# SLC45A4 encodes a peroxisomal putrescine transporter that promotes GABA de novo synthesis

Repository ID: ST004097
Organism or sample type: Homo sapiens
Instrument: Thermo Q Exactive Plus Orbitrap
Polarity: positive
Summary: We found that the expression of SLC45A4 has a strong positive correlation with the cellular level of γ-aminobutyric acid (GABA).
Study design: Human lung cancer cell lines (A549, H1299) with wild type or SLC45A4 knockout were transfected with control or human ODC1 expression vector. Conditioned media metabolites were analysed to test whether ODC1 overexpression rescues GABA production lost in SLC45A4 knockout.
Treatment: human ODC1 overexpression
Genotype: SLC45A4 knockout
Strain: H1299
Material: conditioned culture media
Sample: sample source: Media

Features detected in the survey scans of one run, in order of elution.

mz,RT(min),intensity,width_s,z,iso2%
200.989,15.65,6.2e4,30,-,-
157.170,15.65,5.2e4,50,-,-
344.158,15.65,5.2e4,15,-,-
225.110,15.65,4.6e4,7,-,-
240.108,15.65,5.8e4,29,-,-
504.302,15.65,5.2e4,24,-,-
344.192,15.65,5.0e4,12,-,-
175.001,15.66,1.5e5,30,-,-
119.086,15.66,5.3e4,2,-,-
238.180,15.66,4.5e4,9,-,-
372.223,15.66,1.9e5,147,-,-
300.646,15.66,4.8e4,13,-,-
245.100,15.66,4.8e4,21,-,-
124.024,15.67,4.9e4,17,-,-
113.108,15.68,2.0e5,71,-,-
252.171,15.68,9.5e4,32,-,-
121.040,15.68,8.9e4,87,-,-
113.071,15.68,8.3e4,715,-,-
244.166,15.68,7.6e4,34,-,-
119.082,15.68,6.6e4,143,-,-
120.102,15.68,5.4e4,45,-,-
111.017,15.68,5.4e4,34,-,-
236.149,15.68,4.8e4,8,-,-
297.155,15.68,4.3e4,5,-,-
328.197,15.69,2.2e5,154,-,-
90.092,15.69,1.5e5,339,-,-
104.107,15.69,1.3e5,114,-,-
221.139,15.69,1.1e5,162,-,-
145.097,15.69,7.9e4,187,-,-
451.288,15.69,6.9e4,35,-,-
156.949,15.69,6.4e4,25,-,-
208.118,15.69,6.1e4,230,-,-
255.120,15.69,5.6e4,30,-,-
325.186,15.69,5.1e4,6,-,-
296.171,15.69,4.9e4,34,-,-
437.793,15.69,4.8e4,7,-,-
224.113,15.69,2.5e5,598,-,-
235.118,15.69,1.7e5,144,-,-
416.249,15.69,1.3e5,148,-,-
99.045,15.69,9.1e4,148,-,-
